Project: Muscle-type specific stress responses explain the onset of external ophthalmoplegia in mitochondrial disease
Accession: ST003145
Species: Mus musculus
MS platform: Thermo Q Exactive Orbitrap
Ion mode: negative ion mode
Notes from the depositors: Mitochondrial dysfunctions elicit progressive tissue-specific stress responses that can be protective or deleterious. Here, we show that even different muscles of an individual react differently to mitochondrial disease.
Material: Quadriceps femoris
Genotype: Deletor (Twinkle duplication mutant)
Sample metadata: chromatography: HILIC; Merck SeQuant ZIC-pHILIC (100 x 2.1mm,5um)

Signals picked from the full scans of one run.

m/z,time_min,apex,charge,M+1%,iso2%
257.212,1.89,1.5e6,-,-,-
325.275,1.89,1.3e6,-,-,-
483.442,1.89,1.2e6,-,-,-
284.259,1.89,1.1e6,-,-,-
61.031,1.89,6.7e5,-,-,-
70.818,1.89,6.3e5,-,-,-
539.504,1.91,5.6e6,1,41,-
613.544,1.91,3.0e6,1,51,-
311.223,1.91,3.0e6,-,-,-
63.810,1.91,2.3e6,-,-,-
265.148,1.91,2.3e6,-,-,-
283.228,1.91,2.2e6,-,-,-
293.213,1.91,9.7e5,-,-,-
285.244,1.93,3.7e6,-,-,-
336.328,1.93,3.1e6,-,-,-
295.228,1.93,2.2e6,-,-,-
277.181,1.93,1.9e6,-,-,-
435.250,1.93,1.2e6,-,-,-
170.131,1.93,1.2e6,-,-,-
253.218,1.93,9.5e5,-,-,-
279.233,1.93,9.2e5,-,-,-
585.512,1.93,7.3e5,-,-,-
315.254,1.95,3.3e6,-,-,-
255.121,1.95,3.2e6,-,-,-
236.106,1.95,2.9e6,-,-,-
255.128,1.95,2.6e6,-,-,-
377.159,1.95,1.0e6,-,-,-
213.186,1.95,8.6e5,-,-,-
256.127,1.95,7.5e5,-,-,-
309.171,1.97,5.3e6,1,19,-
357.302,1.97,2.9e6,-,-,-
255.255,1.97,2.0e6,-,-,-
199.171,1.97,1.9e6,-,-,-
283.192,1.97,1.8e6,-,-,-
221.155,1.97,1.6e6,-,-,-
327.255,1.97,1.5e6,-,-,-
327.291,1.97,8.0e5,-,-,-
205.160,1.97,6.9e5,-,-,-
241.181,1.99,2.6e6,-,-,-
220.147,1.99,1.5e6,-,-,-
229.181,1.99,8.0e5,-,-,-
163.124,2.01,2.3e6,-,-,-
243.197,2.01,2.3e6,-,-,-
227.165,2.01,1.6e6,-,-,-
193.091,2.01,1.5e6,-,-,-
401.291,2.01,1.3e6,-,-,-
287.223,2.01,1.0e6,-,-,-
178.129,2.01,9.3e5,-,-,-
233.430,2.01,8.8e5,-,-,-
239.060,2.01,7.4e5,-,-,-
313.239,2.03,3.4e6,-,-,-
171.139,2.03,1.3e6,-,-,-
194.989,2.03,1.2e6,-,-,-
184.129,2.03,7.5e5,-,-,-
156.116,2.04,4.5e6,2,24,-
213.150,2.04,1.8e6,-,-,-
209.095,2.04,1.8e6,-,-,-
385.166,2.04,1.0e6,-,-,-
619.292,2.04,9.8e5,-,-,-
524.278,2.04,8.1e5,-,-,-
255.160,2.04,8.1e5,-,-,-
265.108,2.04,7.2e5,-,-,-
217.053,2.06,2.7e6,-,-,-
187.134,2.06,1.1e6,-,-,-
329.234,2.06,1.1e6,-,-,-
241.145,2.06,7.4e5,-,-,-
157.123,2.08,3.9e6,-,-,-
249.114,2.08,2.1e6,-,-,-
216.056,2.08,7.2e5,-,-,-
135.971,2.08,4.0e5,-,-,-
299.223,2.10,1.7e6,-,-,-
199.134,2.10,1.6e6,-,-,-
215.165,2.10,9.6e5,-,-,-
60.021,2.10,3.8e5,-,-,-
149.108,2.12,4.2e6,-,-,-
201.113,2.12,2.8e6,1,20,-
170.113,2.12,7.8e5,-,-,-
149.610,2.12,7.5e5,-,-,-
59.996,2.12,4.5e5,-,-,-
179.108,2.12,3.9e5,-,-,-
173.118,2.14,9.0e5,-,-,-
253.145,2.16,3.0e6,1,17,-
159.103,2.16,1.6e6,-,-,-
227.129,2.16,7.4e5,-,-,-
231.103,2.16,3.4e5,-,-,-
143.108,2.18,1.9e6,-,-,-
163.105,2.18,6.5e5,-,-,-
242.176,2.20,5.6e6,1,19,-
142.100,2.20,5.3e6,-,-,-
223.134,2.20,1.7e6,-,-,-
185.119,2.20,1.7e6,-,-,-
171.121,2.20,8.1e5,-,-,-
165.041,2.20,4.9e5,-,-,-
135.066,2.20,4.1e5,-,-,-
285.207,2.22,1.8e6,-,-,-
201.150,2.22,8.7e5,-,-,-
177.092,2.22,7.7e5,-,-,-
197.097,2.22,4.7e5,-,-,-
187.098,2.24,1.1e6,-,-,-
142.602,2.24,8.9e5,-,-,-
87.009,2.24,4.4e5,-,-,-
62.013,2.24,4.3e5,-,-,-
317.161,2.24,4.2e5,-,-,-
217.108,2.26,5.0e5,-,-,-
205.087,2.26,2.9e5,-,-,-
96.970,2.26,2.3e5,-,-,-
129.092,2.28,1.1e6,-,-,-
195.103,2.30,7.6e5,-,-,-
321.095,2.30,5.1e5,-,-,-
145.087,2.32,1.3e6,-,-,-
90.028,2.32,9.7e5,-,-,-
156.098,2.32,4.1e5,-,-,-
171.103,2.34,2.7e6,-,-,-
164.113,2.34,8.6e5,-,-,-
175.098,2.34,7.8e5,-,-,-
188.944,2.34,3.2e5,-,-,-
60.981,2.35,6.1e6,-,-,-
135.092,2.35,5.8e6,-,-,-
56.996,2.35,4.7e6,-,-,-
271.192,2.35,1.6e6,-,-,-
135.594,2.35,1.2e6,-,-,-
187.134,2.35,8.0e5,-,-,-
300.182,2.37,1.0e6,-,-,-
153.020,2.37,7.9e5,-,-,-
129.056,2.39,7.3e6,-,-,-
188.039,2.39,9.0e5,-,-,-
173.082,2.39,6.3e5,-,-,-
121.030,2.41,3.4e6,-,-,-
174.060,2.41,1.2e6,-,-,-
157.105,2.41,1.2e6,-,-,-
232.192,2.41,8.6e5,-,-,-
301.203,2.41,4.2e5,-,-,-
183.103,2.41,4.1e5,-,-,-
188.935,2.41,3.8e5,-,-,-
215.093,2.41,3.5e5,-,-,-
121.077,2.43,5.5e6,-,-,-
115.077,2.43,3.7e6,-,-,-
165.056,2.43,2.2e6,-,-,-
157.087,2.43,2.1e6,-,-,-
143.071,2.43,1.6e6,-,-,-
143.090,2.43,1.3e6,-,-,-
149.061,2.43,1.0e6,-,-,-
185.082,2.43,9.6e5,-,-,-
173.118,2.43,8.5e5,-,-,-
237.125,2.43,5.2e5,-,-,-
199.098,2.43,4.8e5,-,-,-
120.067,2.43,3.1e5,-,-,-
190.055,2.45,3.8e6,-,-,-
243.160,2.45,2.8e6,-,-,-
131.071,2.45,2.4e6,-,-,-
257.176,2.45,1.8e6,-,-,-
114.069,2.45,1.6e6,-,-,-
135.045,2.45,1.5e6,-,-,-
229.145,2.45,1.4e6,-,-,-
150.098,2.45,1.1e6,-,-,-
190.145,2.45,1.1e6,-,-,-
115.040,2.45,9.3e5,-,-,-
101.061,2.45,9.3e5,-,-,-
145.051,2.45,6.9e5,-,-,-
112.986,2.45,6.6e5,-,-,-
135.066,2.45,2.5e5,-,-,-
230.936,2.49,3.1e5,-,-,-
122.968,2.51,7.2e6,-,-,-
80.965,2.51,4.6e5,-,-,-
56.996,2.53,7.4e6,-,-,-
121.030,2.53,5.7e6,-,-,-
189.943,2.53,6.7e5,-,-,-
103.041,2.53,4.5e5,-,-,-
59.997,2.53,4.4e5,-,-,-
117.056,2.55,7.2e5,-,-,-
440.887,2.55,6.3e5,-,-,-
85.030,2.55,4.0e5,-,-,-
295.907,2.55,3.2e5,-,-,-
116.072,2.55,3.1e5,-,-,-
206.950,2.57,3.5e6,-,-,-
151.040,2.57,5.6e5,-,-,-
215.129,2.57,3.5e5,-,-,-
325.904,2.57,3.0e5,-,-,-
138.020,2.59,6.1e5,-,-,-
60.021,2.59,4.8e5,-,-,-
122.968,2.61,7.7e6,-,-,-
146.025,2.61,5.6e5,-,-,-
103.077,2.63,3.9e6,-,-,-
184.968,2.65,5.8e6,-,-,-
140.978,2.65,1.6e6,-,-,-
84.009,2.65,1.2e6,-,-,-
124.002,2.65,1.1e6,-,-,-
506.832,2.65,9.3e5,-,-,-
179.012,2.65,4.9e5,-,-,-
100.002,2.67,7.6e5,-,-,-
172.991,2.67,4.4e5,-,-,-
59.025,2.67,2.9e5,-,-,-
91.669,2.67,2.2e5,-,-,-
60.021,2.69,4.5e5,-,-,-
135.066,2.69,4.1e5,-,-,-
103.015,2.69,2.3e5,-,-,-
334.896,2.70,4.5e6,-,-,-
149.001,2.70,2.2e6,-,-,-
312.914,2.70,1.6e6,-,-,-
367.882,2.70,7.6e5,-,-,-
